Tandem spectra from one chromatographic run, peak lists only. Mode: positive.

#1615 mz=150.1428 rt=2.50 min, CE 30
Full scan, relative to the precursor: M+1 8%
{150.143, 280} {91.069, 999} {60.081, 81}

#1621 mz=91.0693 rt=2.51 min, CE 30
{91.069, 999} {65.039, 179}

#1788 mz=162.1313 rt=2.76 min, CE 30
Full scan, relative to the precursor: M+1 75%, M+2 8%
{162.131, 378} {145.105, 999} {144.081, 361} {97.101, 393}
{75.027, 30} {69.070, 98} {61.011, 388} {55.055, 448}

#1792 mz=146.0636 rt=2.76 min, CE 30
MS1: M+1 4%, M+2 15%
{146.062, 999} {121.966, 180} {101.042, 457} {98.060, 311}
{87.026, 373} {82.065, 393} {75.026, 86} {65.006, 177}
{61.011, 415} {55.055, 476}

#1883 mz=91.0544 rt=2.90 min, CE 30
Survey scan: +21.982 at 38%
{91.054, 999} {65.039, 146}

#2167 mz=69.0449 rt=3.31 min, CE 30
{69.045, 999}

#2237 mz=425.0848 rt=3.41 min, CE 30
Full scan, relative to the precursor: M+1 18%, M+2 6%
{425.085, 999} {364.895, 28} {263.032, 39} {184.074, 106}

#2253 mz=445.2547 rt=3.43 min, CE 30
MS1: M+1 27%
{59.061, 999}

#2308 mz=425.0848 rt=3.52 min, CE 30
{425.086, 728} {367.137, 999}

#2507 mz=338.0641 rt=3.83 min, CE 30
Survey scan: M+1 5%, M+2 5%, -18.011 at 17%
{338.063, 999} {159.054, 809} {141.091, 200} {128.020, 123}
{95.086, 137}

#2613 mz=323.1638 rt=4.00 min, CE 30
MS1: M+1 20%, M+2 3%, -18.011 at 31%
{323.164, 481} {164.074, 640} {84.081, 999}

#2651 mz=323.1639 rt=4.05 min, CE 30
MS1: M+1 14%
{323.164, 625} {164.074, 731} {84.081, 999}

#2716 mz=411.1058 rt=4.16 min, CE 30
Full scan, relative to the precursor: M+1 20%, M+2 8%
{411.111, 595} {249.110, 999} {110.060, 50}

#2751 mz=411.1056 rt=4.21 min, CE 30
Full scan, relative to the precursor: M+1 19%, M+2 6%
{411.108, 999} {393.226, 22} {249.110, 359} {218.185, 43}
{110.060, 75}

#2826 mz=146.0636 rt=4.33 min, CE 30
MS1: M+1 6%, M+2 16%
{146.062, 999} {129.037, 154} {121.966, 204} {101.042, 387}
{98.060, 291} {87.026, 265} {82.065, 410} {65.006, 170}
{61.011, 498} {55.055, 425}

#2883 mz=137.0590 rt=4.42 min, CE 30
{120.039, 999}

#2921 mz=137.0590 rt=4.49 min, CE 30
{120.039, 999}

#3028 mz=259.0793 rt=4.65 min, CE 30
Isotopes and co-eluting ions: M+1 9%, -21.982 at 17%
{259.079, 999}

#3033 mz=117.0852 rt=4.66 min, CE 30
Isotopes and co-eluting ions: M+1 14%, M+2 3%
{117.085, 999} {107.101, 23} {89.090, 86} {75.063, 14}
{71.049, 6}

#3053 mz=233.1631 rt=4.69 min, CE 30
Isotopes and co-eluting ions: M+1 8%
{117.085, 999}

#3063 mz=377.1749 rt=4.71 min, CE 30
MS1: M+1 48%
{117.085, 999}

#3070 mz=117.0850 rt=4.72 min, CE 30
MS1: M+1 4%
{117.085, 999} {107.101, 5} {89.090, 104} {75.063, 9}

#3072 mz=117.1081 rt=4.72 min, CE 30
{107.101, 88} {89.090, 999} {75.063, 118}

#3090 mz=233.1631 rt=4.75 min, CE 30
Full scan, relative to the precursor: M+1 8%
{117.085, 999}

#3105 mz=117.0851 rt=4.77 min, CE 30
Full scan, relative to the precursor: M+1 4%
{117.085, 999} {97.982, 7} {89.090, 110} {75.064, 10}
{60.076, 9}

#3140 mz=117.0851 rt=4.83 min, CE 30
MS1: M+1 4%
{117.085, 999} {107.100, 6} {89.090, 108} {75.063, 8}

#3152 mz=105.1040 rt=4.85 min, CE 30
{61.084, 999} {60.081, 754} {59.069, 84} {58.065, 47}

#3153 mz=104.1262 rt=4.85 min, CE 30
{60.081, 999} {58.065, 83}

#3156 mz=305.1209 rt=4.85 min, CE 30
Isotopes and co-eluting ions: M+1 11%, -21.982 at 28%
{305.121, 999} {143.069, 15}

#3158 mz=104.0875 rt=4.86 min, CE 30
{60.081, 999} {58.065, 73}

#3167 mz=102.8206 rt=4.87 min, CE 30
{75.100, 999} {74.096, 411} {61.011, 753} {59.069, 294}
{58.065, 386}

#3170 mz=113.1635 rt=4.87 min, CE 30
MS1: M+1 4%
{113.164, 999} {69.137, 265} {66.116, 15}

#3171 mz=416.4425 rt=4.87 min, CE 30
{355.718, 999} {116.114, 882} {64.946, 834} {64.036, 771}

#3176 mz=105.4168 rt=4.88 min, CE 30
{61.084, 999} {60.081, 669} {59.069, 72} {58.065, 53}

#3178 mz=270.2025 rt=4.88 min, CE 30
{104.107, 999}

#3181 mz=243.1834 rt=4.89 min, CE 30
{104.107, 999}

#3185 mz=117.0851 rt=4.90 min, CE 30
{117.085, 999} {89.090, 55}

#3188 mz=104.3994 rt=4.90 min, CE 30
{60.081, 999} {58.065, 97}

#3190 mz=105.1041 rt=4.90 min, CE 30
{61.084, 999} {60.081, 734} {59.069, 80} {58.066, 50}

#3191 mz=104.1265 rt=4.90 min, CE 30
{60.081, 999} {58.065, 84}

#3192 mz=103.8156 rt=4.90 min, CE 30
{60.081, 999} {58.065, 94}

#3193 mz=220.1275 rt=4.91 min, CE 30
{202.057, 999} {191.033, 180} {190.798, 141} {174.063, 317}
{148.974, 130} {142.004, 287} {141.001, 219} {129.997, 158}
{90.055, 280}

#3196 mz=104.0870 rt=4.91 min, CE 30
{60.081, 999} {58.065, 86}

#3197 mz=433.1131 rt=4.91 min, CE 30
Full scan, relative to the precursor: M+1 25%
{287.055, 999}

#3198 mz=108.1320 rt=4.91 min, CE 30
{108.132, 999} {61.087, 72} {60.081, 114} {58.065, 12}

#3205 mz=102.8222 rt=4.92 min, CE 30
{75.100, 999} {58.066, 582} {58.032, 563}

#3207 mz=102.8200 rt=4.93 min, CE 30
{75.100, 999} {74.096, 618} {59.069, 183}

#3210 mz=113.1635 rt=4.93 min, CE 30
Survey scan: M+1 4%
{113.163, 999} {69.137, 251} {66.115, 14}

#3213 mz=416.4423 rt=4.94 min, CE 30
{339.538, 983} {268.486, 963} {164.887, 839} {154.197, 866}
{119.311, 826} {117.557, 737} {91.697, 919} {80.025, 999}
{75.666, 910} {69.559, 901}

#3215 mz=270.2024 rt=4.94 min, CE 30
{104.107, 999}

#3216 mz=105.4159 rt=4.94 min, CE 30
{61.084, 999} {60.081, 745} {59.069, 73} {58.065, 55}

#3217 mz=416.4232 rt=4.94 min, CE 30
{213.666, 999} {206.066, 177} {159.235, 151} {148.496, 152}
{112.358, 162} {107.296, 144} {99.240, 156} {92.485, 173}
{54.173, 153} {51.107, 163}

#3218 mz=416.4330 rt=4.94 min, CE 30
{97.303, 988} {91.917, 986} {77.749, 999} {60.524, 801}
{59.250, 940}

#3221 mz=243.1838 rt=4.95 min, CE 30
{104.107, 999}

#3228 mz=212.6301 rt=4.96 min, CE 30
{141.001, 999} {95.049, 850} {85.028, 477} {66.049, 458}

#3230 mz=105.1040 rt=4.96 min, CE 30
{61.084, 999} {60.081, 674} {59.069, 66} {58.065, 49}

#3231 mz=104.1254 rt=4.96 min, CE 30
{60.081, 999} {58.065, 90}

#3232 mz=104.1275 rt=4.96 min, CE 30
{60.081, 999} {58.065, 93}

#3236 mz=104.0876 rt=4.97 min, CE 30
{60.081, 999} {59.073, 37} {58.065, 96}

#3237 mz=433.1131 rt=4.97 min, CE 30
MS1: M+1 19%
{287.055, 999}

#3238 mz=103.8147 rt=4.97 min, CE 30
{60.081, 999} {58.065, 93}

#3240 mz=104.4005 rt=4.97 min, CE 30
{60.081, 999} {59.073, 33} {58.065, 96}

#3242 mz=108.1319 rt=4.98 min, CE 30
{108.132, 999} {61.087, 67} {60.081, 129} {59.073, 13}
{58.065, 23}

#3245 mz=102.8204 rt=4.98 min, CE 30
{86.922, 250} {75.100, 999} {74.096, 269}

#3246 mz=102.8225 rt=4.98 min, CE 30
{75.100, 999} {74.096, 465} {74.092, 232} {59.069, 237}

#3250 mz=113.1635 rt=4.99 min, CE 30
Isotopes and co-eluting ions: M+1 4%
{113.163, 999} {69.137, 254} {66.115, 10}

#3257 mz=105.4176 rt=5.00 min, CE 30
{61.084, 999} {60.081, 738} {59.069, 79} {58.065, 83}

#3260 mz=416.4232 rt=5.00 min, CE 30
{310.788, 972} {304.207, 999} {91.023, 983} {56.914, 877}

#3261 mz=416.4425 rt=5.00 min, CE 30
{215.790, 999} {210.064, 203} {142.252, 238} {102.427, 198}
{59.498, 239} {54.709, 229}

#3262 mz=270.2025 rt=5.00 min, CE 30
{104.107, 999}

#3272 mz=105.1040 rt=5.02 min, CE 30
{61.084, 999} {60.081, 711} {59.069, 89} {58.065, 56}

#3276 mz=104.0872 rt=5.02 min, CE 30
{60.081, 999} {58.065, 96}

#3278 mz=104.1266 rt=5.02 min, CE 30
{60.081, 999} {58.065, 89}

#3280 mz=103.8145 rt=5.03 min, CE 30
{60.081, 999} {58.065, 86}

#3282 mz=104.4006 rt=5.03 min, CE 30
{60.081, 999} {59.073, 30} {58.065, 91}

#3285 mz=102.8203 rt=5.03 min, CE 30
{75.100, 999} {74.097, 223} {73.083, 134}

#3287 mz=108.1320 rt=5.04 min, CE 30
{108.132, 999} {61.087, 72} {60.081, 124} {59.073, 12}
{58.065, 19}

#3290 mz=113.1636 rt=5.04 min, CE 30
{113.164, 999} {69.137, 256} {66.116, 11}

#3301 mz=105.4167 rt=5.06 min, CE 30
{61.084, 999} {60.081, 760} {59.069, 91} {58.065, 67}

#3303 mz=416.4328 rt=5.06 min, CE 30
{166.839, 169} {158.874, 174} {119.086, 999} {59.061, 231}

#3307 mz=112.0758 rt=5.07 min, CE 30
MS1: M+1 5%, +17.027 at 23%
{70.065, 999}

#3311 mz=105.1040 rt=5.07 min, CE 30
{61.084, 999} {60.081, 669} {59.069, 89} {58.065, 53}

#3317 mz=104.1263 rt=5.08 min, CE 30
{60.081, 999} {58.065, 73}

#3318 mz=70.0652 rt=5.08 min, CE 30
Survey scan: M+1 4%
{70.065, 999} {68.050, 18}

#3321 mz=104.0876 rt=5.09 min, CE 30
{60.081, 999} {58.065, 92}

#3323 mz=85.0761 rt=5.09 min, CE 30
{85.076, 999} {68.050, 83}

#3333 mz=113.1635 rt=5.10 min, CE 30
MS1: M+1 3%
{113.164, 999} {71.069, 27} {70.065, 14} {69.137, 265}
{66.115, 13}

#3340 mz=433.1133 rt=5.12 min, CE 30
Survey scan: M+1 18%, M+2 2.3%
{287.055, 999}

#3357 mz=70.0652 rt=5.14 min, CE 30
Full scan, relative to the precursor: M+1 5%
{70.065, 999} {68.050, 17}

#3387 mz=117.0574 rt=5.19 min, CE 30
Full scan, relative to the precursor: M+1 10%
{117.057, 999} {90.047, 66} {89.090, 5} {89.039, 13}
{66.047, 20}

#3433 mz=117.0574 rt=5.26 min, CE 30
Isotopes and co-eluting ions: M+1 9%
{117.057, 999} {90.046, 71} {89.039, 13} {66.047, 21}

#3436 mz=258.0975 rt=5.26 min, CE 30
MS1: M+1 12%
{96.044, 999}

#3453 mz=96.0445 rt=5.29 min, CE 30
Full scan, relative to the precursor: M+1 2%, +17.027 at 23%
{96.044, 999} {68.050, 37}

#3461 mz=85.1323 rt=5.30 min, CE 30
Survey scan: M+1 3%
{85.132, 458} {68.130, 999} {66.116, 511}

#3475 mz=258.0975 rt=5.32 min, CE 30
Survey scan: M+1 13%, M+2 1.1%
{96.044, 999}

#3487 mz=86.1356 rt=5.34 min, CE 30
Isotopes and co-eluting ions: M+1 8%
{69.070, 708} {68.050, 823} {58.065, 999} {52.905, 741}

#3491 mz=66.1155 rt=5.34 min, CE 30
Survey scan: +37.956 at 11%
{66.116, 999} {62.087, 16} {58.065, 1}

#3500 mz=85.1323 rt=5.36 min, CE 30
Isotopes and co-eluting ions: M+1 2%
{85.132, 486} {68.130, 999} {66.116, 527}

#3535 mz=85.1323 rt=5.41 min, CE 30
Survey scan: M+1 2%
{85.132, 427} {68.130, 999} {66.116, 484}

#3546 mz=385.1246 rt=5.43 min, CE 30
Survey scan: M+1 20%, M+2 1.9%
{179.110, 999} {122.075, 63} {97.101, 90} {68.883, 56}

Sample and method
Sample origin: Arabidopsis thaliana
MS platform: Thermo Q Exactive HF hybrid Orbitrap
Material: plant tissue
Method: HILIC amide, positive mode
Dataset: Arabidopsis Nit1 knockout metabolomics
Repository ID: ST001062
